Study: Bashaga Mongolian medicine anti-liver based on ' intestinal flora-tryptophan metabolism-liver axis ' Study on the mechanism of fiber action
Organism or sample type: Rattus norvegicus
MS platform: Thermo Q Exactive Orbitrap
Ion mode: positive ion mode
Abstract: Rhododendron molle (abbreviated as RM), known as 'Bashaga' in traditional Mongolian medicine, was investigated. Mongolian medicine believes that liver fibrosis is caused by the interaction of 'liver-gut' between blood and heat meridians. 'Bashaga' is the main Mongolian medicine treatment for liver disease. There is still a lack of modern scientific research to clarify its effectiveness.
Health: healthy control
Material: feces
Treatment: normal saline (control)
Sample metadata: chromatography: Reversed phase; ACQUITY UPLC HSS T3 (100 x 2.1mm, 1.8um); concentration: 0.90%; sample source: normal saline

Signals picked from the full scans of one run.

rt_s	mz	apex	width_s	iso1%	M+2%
149	271.141	4.6e5	17	-	-
149	258.096	4.5e5	13	-	-
149	162.076	4.3e5	8	-	-
149	288.119	4.3e5	8	-	-
149	123.056	4.2e5	15	-	-
149	276.145	4.2e5	17	-	-
149	332.146	4.2e5	10	-	-
149	169.134	4.1e5	12	-	-
149	183.077	4.0e5	13	-	-
149	214.071	3.9e5	15	-	-
149	246.182	3.8e5	6	-	-
149	346.161	3.8e5	8	-	-
149	300.119	3.7e5	8	-	-
151	213.124	2.1e6	15	-	-
151	288.203	2.1e6	10	-	-
151	218.139	2.0e6	12	-	-
151	137.108	1.9e6	10	-	-
151	294.119	1.9e6	10	-	-
151	268.093	1.8e6	8	-	-
151	167.118	1.8e6	10	-	-
151	190.144	1.8e6	10	-	-
151	291.155	1.6e6	10	-	-
151	286.140	1.6e6	15	-	-
151	300.145	1.5e6	10	31	-
151	204.124	1.5e6	15	-	-
151	240.087	1.5e6	12	-	-
151	198.077	1.5e6	17	-	-
151	155.034	1.3e6	10	-	-
151	242.114	1.3e6	17	-	-
151	257.150	1.3e6	21	-	-
151	282.134	1.2e6	25	-	-
151	270.134	1.2e6	12	-	-
151	201.124	1.2e6	17	-	-
151	318.166	1.1e6	17	-	-
151	287.161	1.1e6	15	-	-
151	226.119	1.0e6	17	-	-
151	314.171	1.0e6	15	-	-
151	270.098	9.7e5	10	-	-
151	298.177	9.7e5	15	-	-
151	190.071	9.7e5	17	-	-
151	121.065	9.5e5	17	-	-
151	216.160	9.1e5	8	-	-
151	246.124	9.0e5	6	-	-
151	287.124	9.0e5	15	-	-
151	315.155	9.0e5	17	-	-
151	342.166	8.8e5	17	-	-
151	127.039	8.6e5	27	-	-
151	185.093	8.3e5	12	-	-
151	271.129	8.3e5	19	-	-
151	317.171	8.1e5	17	-	-
151	301.140	7.6e5	15	-	-
151	294.155	7.4e5	10	-	-
151	233.114	7.4e5	10	-	-
151	258.145	7.3e5	17	-	-
151	187.145	7.1e5	17	-	-
151	348.177	6.3e5	10	-	-
151	312.156	6.2e5	25	-	-
151	375.188	6.1e5	15	-	-
151	229.130	5.9e5	10	-	-
151	359.182	5.7e5	12	-	-
151	232.130	5.6e5	10	-	-
151	167.082	5.5e5	10	-	-
151	274.104	5.4e5	8	-	-
151	357.166	5.4e5	12	-	-
151	129.103	5.3e5	19	-	-
151	333.177	5.2e5	17	-	-
151	255.098	4.9e5	12	-	-
151	298.129	4.7e5	15	-	-
151	173.129	4.6e5	21	-	-
151	329.135	4.4e5	19	-	-
151	148.061	4.3e5	19	-	-
151	114.067	4.1e5	31	-	-
151	303.167	4.1e5	15	-	-
151	284.125	4.0e5	19	-	-
151	358.161	4.0e5	15	-	-
151	331.198	3.8e5	19	-	-
151	285.109	3.6e5	17	-	-
151	262.140	3.5e5	21	-	-
151	149.108	3.3e5	15	-	-
151	238.119	3.0e5	21	-	-
153	224.129	2.1e6	10	-	-
153	229.119	1.9e6	12	-	-
153	242.103	1.7e6	15	-	-
153	285.145	1.4e6	17	-	-
153	312.145	8.9e5	17	-	-
153	284.161	8.6e5	15	-	-
153	239.103	8.0e5	12	-	-
153	213.135	7.4e5	8	-	-
153	296.161	6.7e5	21	-	-
153	298.140	4.4e5	19	-	-
153	206.103	3.3e5	17	-	-
155	253.082	1.7e6	8	-	-
155	148.040	1.3e6	6	-	-
155	275.124	1.2e6	10	-	-
155	260.150	1.2e6	12	-	-
155	256.130	1.2e6	15	-	-
155	342.155	1.1e6	12	-	-
155	142.087	9.1e5	15	-	-
155	183.113	7.8e5	15	-	-
155	269.114	7.7e5	17	-	-
155	300.192	6.4e5	27	-	-
155	208.097	5.7e5	17	-	-
155	282.145	5.6e5	17	-	-
155	240.134	4.6e5	17	-	-
155	283.141	4.2e5	10	-	-
155	216.087	4.2e5	17	-	-
155	354.203	4.1e5	40	-	-
155	324.145	4.0e5	10	-	-
155	399.177	3.9e5	17	-	-
155	314.160	3.9e5	8	-	-
155	310.140	3.6e5	21	-	-
155	340.151	3.5e5	12	-	-
155	345.214	3.4e5	10	-	-
155	417.188	3.3e5	17	-	-
155	308.161	3.2e5	21	-	-
155	320.182	3.0e5	15	-	-
157	255.134	1.9e6	25	-	-
157	252.123	1.7e6	19	-	-
157	184.109	1.7e6	10	-	-
157	254.139	1.4e6	10	-	-
157	111.969	1.3e6	57	-	-
157	241.119	1.3e6	17	-	-
157	280.166	1.2e6	10	-	-
157	154.087	1.2e6	10	-	-
157	279.102	1.2e6	8	-	-
157	318.203	1.1e6	6	-	-
157	194.082	1.1e6	17	-	-
157	266.139	1.0e6	17	-	-
157	327.192	9.8e5	25	-	-
157	169.098	9.3e5	17	-	-
157	216.135	8.9e5	12	-	-
157	289.176	8.5e5	13	-	-
157	353.171	8.1e5	13	-	-
157	332.182	7.7e5	15	-	-
157	159.077	7.6e5	10	-	-
157	207.113	7.5e5	19	-	-
157	185.129	7.4e5	19	-	-
157	290.172	7.4e5	10	-	-
157	310.177	7.2e5	19	-	-
157	257.114	6.9e5	19	-	-
157	265.119	6.8e5	21	-	-
157	300.156	6.7e5	17	-	-
157	309.145	6.5e5	17	-	-
157	330.166	6.1e5	19	-	-
157	275.161	6.0e5	19	-	-
157	296.150	5.9e5	15	-	-
157	299.125	5.9e5	19	-	-
157	249.124	5.6e5	28	-	-
157	235.108	5.3e5	23	-	-
157	284.150	5.3e5	19	-	-
157	168.102	5.2e5	15	-	-
157	328.151	5.1e5	19	-	-
157	339.156	5.0e5	25	-	-
157	294.182	4.9e5	10	-	-
157	193.098	4.8e5	15	-	-
157	294.145	4.7e5	23	-	-
157	230.103	4.6e5	25	-	-
157	266.150	4.5e5	23	-	-
157	326.160	4.2e5	13	-	-
157	331.150	4.1e5	23	-	-
157	182.093	4.0e5	12	-	-
157	118.087	4.0e5	29	-	-
157	236.128	4.0e5	17	-	-
157	344.182	3.9e5	30	-	-
157	273.109	3.9e5	19	-	-
157	351.156	3.7e5	32	-	-
157	280.130	3.6e5	21	-	-
157	293.114	3.6e5	17	-	-
157	171.077	3.2e5	25	-	-
157	117.960	3.0e5	53	-	-
157	310.129	2.9e5	17	-	-
157	254.150	2.9e5	19	-	-
157	310.166	2.7e5	10	-	-
159	371.193	1.4e6	8	-	-
159	208.134	1.3e6	10	-	-
159	231.146	1.1e6	15	-	-
159	288.192	1.0e6	15	-	-
159	346.198	9.9e5	13	-	-
159	181.134	9.3e5	10	-	-
159	259.166	9.3e5	13	-	-
159	270.145	9.0e5	19	-	-
159	234.124	8.3e5	10	-	-
159	241.155	7.7e5	21	-	-
159	115.965	7.0e5	48	-	-
159	272.161	6.6e5	21	-	-
159	389.204	6.3e5	17	-	-
159	323.161	6.2e5	19	-	-
159	238.144	6.1e5	10	-	-
159	178.991	5.8e5	63	-	-
159	140.071	5.7e5	27	-	-
159	213.087	5.3e5	25	-	-
159	326.171	4.2e5	38	-	-
159	385.198	4.1e5	15	-	-
159	139.076	3.6e5	15	-	-
162	343.187	1.4e6	25	-	-
162	360.213	1.2e6	15	-	-
162	200.092	1.0e6	13	-	-
162	332.219	1.0e6	11	-	-
162	228.124	1.0e6	23	-	-
162	341.183	8.8e5	11	-	-
162	295.130	8.7e5	13	-	-
162	213.160	7.5e5	15	-	-
162	327.156	7.3e5	23	-	-
162	359.193	6.2e5	11	-	-
162	172.957	6.1e5	26	-	-
162	285.156	5.8e5	10	-	-
162	180.066	5.7e5	25	-	-
162	260.113	5.7e5	15	-	-
162	236.104	5.3e5	21	-	-
162	112.967	3.9e5	55	-	-
162	294.134	3.7e5	21	-	-
162	101.060	3.4e5	8	-	-
162	209.093	2.7e5	40	-	-
164	260.161	1.8e6	13	-	-
164	118.066	1.8e6	8	-	-
164	149.060	1.5e6	8	-	-
164	355.198	1.5e6	8	-	-
164	329.182	1.0e6	11	-	-
164	199.144	9.5e5	17	-	-
164	242.150	8.9e5	11	-	-
164	148.112	7.8e5	11	-	-
164	338.171	6.8e5	15	-	-
164	214.108	6.1e5	27	-	-
164	219.113	5.7e5	13	-	-
164	350.172	5.6e5	19	-	-
164	307.129	4.8e5	15	-	-
164	282.182	4.6e5	21	-	-
164	258.134	4.3e5	53	-	-
164	358.197	4.2e5	25	-	-
164	221.092	3.4e5	15	-	-
166	202.108	1.6e6	11	-	-
166	189.124	1.4e6	25	-	-
166	299.172	1.2e6	8	-	-
166	184.097	1.1e6	17	-	-
166	362.171	9.9e5	6	-	-
166	218.093	9.2e5	8	-	-
166	280.155	8.6e5	15	-	-
166	355.150	6.4e5	21	-	-
166	267.171	6.3e5	34	-	-
166	369.203	6.0e5	6	-	-
166	307.166	4.7e5	21	-	-
166	343.198	4.6e5	17	-	-
166	126.092	4.2e5	19	-	-
166	366.166	4.1e5	13	-	-
166	326.208	3.4e5	51	-	-
166	379.187	2.7e5	15	-	-
166	278.139	2.5e5	15	-	-
166	185.165	2.1e5	13	-	-
168	339.192	1.9e6	13	-	-
168	216.124	1.8e6	13	-	-
168	116.071	1.7e6	34	-	-
168	253.119	1.2e6	27	-	-
168	110.522	8.8e5	13	-	-
168	301.176	8.5e5	19	-	-
168	293.150	7.9e5	23	-	-
168	233.129	7.5e5	13	-	-
168	154.050	7.0e5	17	-	-
168	263.104	6.7e5	23	-	-
168	211.145	6.3e5	27	-	-
168	340.187	6.1e5	17	-	-
168	255.171	6.0e5	13	-	-
168	199.976	5.7e5	36	-	-
168	362.208	5.3e5	11	-	-
168	380.182	4.4e5	25	-	-
168	183.077	4.4e5	11	-	-
168	292.130	4.1e5	8	-	-
168	130.066	3.6e5	34	-	-
168	204.160	3.5e5	8	-	-
168	318.146	3.1e5	11	-	-
168	246.124	3.1e5	15	-	-
170	341.171	1.1e6	17	-	-
170	304.187	1.0e6	8	-	-
170	314.208	9.4e5	13	-	-
170	156.102	7.5e5	15	-	-
170	357.214	6.5e5	11	-	-
170	374.229	6.5e5	11	-	-
170	257.186	5.7e5	11	-	-
170	174.149	5.1e5	23	-	-
170	230.151	3.3e5	8	-	-
170	367.187	3.1e5	21	-	-
170	250.144	2.9e5	23	-	-
170	236.092	2.8e5	13	-	-
170	296.197	2.6e5	11	-	-
170	183.081	2.5e5	17	-	-
170	348.192	2.4e5	19	-	-
172	261.145	1.6e6	9	-	-
172	324.218	1.6e6	9	-	-
172	171.993	1.4e6	66	-	-
172	313.140	1.3e6	11	-	-
172	305.171	1.0e6	11	-	-
172	319.152	7.8e5	9	-	-
172	222.113	5.8e5	15	-	-
172	235.145	5.4e5	25	-	-
172	150.055	5.0e5	9	-	-
172	264.160	4.3e5	13	-	-
172	183.102	4.2e5	62	-	-
172	381.228	4.1e5	13	-	-
172	192.102	3.8e5	32	-	-
172	277.156	3.7e5	30	-	-
172	105.071	3.4e5	42	-	-
172	250.108	3.3e5	11	-	-
172	296.186	3.1e5	17	-	-
172	252.160	2.6e5	11	-	-
172	367.151	2.6e5	11	-	-
172	242.139	2.2e5	11	-	-
172	294.171	2.1e5	13	-	-
174	248.150	1.7e6	13	-	-
174	328.224	1.5e6	11	-	-
174	245.161	9.4e5	9	-	-
174	227.176	8.7e5	15	-	-
174	311.107	7.0e5	9	-	-
174	305.150	5.7e5	32	-	-
174	351.192	5.5e5	28	-	-
174	328.187	5.4e5	21	-	-
174	383.182	5.0e5	9	-	-
174	337.140	4.6e5	36	-	-
174	222.149	4.6e5	21	-	-
174	381.186	4.5e5	9	-	-
174	192.066	3.2e5	9	-	-
174	291.171	2.9e5	32	-	-
176	335.161	2.0e6	11	-	-
176	197.129	1.8e6	11	-	-
176	260.104	8.4e5	6	-	-
176	321.181	7.6e5	17	-	-
176	337.176	5.8e5	36	-	-
176	134.097	5.6e5	6	-	-
176	278.114	5.6e5	11	-	-
176	303.135	4.7e5	26	-	-
179	220.155	1.8e6	9	-	-
179	249.160	1.6e6	15	-	-
179	266.176	6.8e5	13	-	-
179	321.145	6.5e5	34	-	-
179	188.165	5.4e5	9	-	-
179	259.145	5.1e5	9	-	-
179	246.171	4.2e5	9	-	-
179	280.082	3.5e5	9	-	-
179	225.160	3.1e5	9	-	-
181	247.108	8.7e5	11	-	-
181	180.990	4.0e5	53	-	-
181	193.159	3.8e5	21	-	-
181	138.480	3.4e5	23	-	-
183	377.146	1.1e6	6	-	-
183	325.187	9.9e5	8	-	-
183	165.055	9.0e5	11	-	-
183	286.177	8.4e5	8	-	-
183	285.124	8.3e5	11	-	-
183	261.124	5.6e5	17	-	-
183	445.198	4.8e5	8	-	-
183	111.985	4.8e5	61	-	-
183	333.145	3.5e5	13	-	-
183	368.218	3.4e5	19	-	-
183	667.298	3.3e5	13	-	-
183	377.171	3.0e5	15	-	-
183	303.171	2.7e5	13	-	-
185	307.986	2.0e6	8	-	-
185	234.134	1.7e6	6	-	-
185	333.181	1.5e6	13	-	-
185	344.034	1.5e6	6	-	-
185	211.108	1.4e6	8	-	-
185	144.045	1.4e6	15	-	-
185	330.239	1.3e6	8	-	-
185	493.282	1.3e6	8	-	-
185	244.097	1.2e6	8	-	-
185	315.167	1.1e6	8	-	-
185	251.176	1.1e6	15	-	-
185	161.012	1.1e6	8	-	-
185	148.040	1.0e6	13	-	-
185	288.171	9.9e5	11	-	-
185	343.026	8.9e5	8	-	-
185	324.145	8.8e5	8	-	-
185	262.119	8.7e5	13	-	-
185	332.218	8.7e5	15	-	-
185	359.229	8.1e5	8	-	-
185	247.145	7.8e5	17	-	-
185	212.128	7.8e5	13	-	-
185	498.281	7.7e5	13	-	-
185	336.192	7.2e5	15	-	-
185	311.197	6.6e5	15	-	-
185	291.135	6.5e5	15	-	-
185	337.187	6.4e5	13	-	-
185	308.186	6.0e5	17	-	-
185	304.212	5.9e5	8	-	-
185	342.239	5.6e5	17	-	-
185	334.176	5.5e5	17	-	-
185	482.287	5.2e5	21	-	-
185	352.187	5.0e5	8	-	-
185	313.163	5.0e5	13	-	-
185	360.193	4.8e5	11	-	-
185	330.203	4.7e5	8	-	-
185	366.203	4.6e5	30	-	-
185	322.177	4.5e5	13	-	-
185	335.197	4.2e5	13	-	-
185	274.202	4.0e5	23	-	-
185	287.140	3.7e5	19	-	-
185	340.212	3.3e5	23	-	-
185	163.076	3.1e5	53	-	-
185	356.218	3.0e5	28	-	-
185	394.234	2.6e5	15	-	-
185	396.214	2.6e5	21	-	-
185	407.201	2.6e5	8	-	-
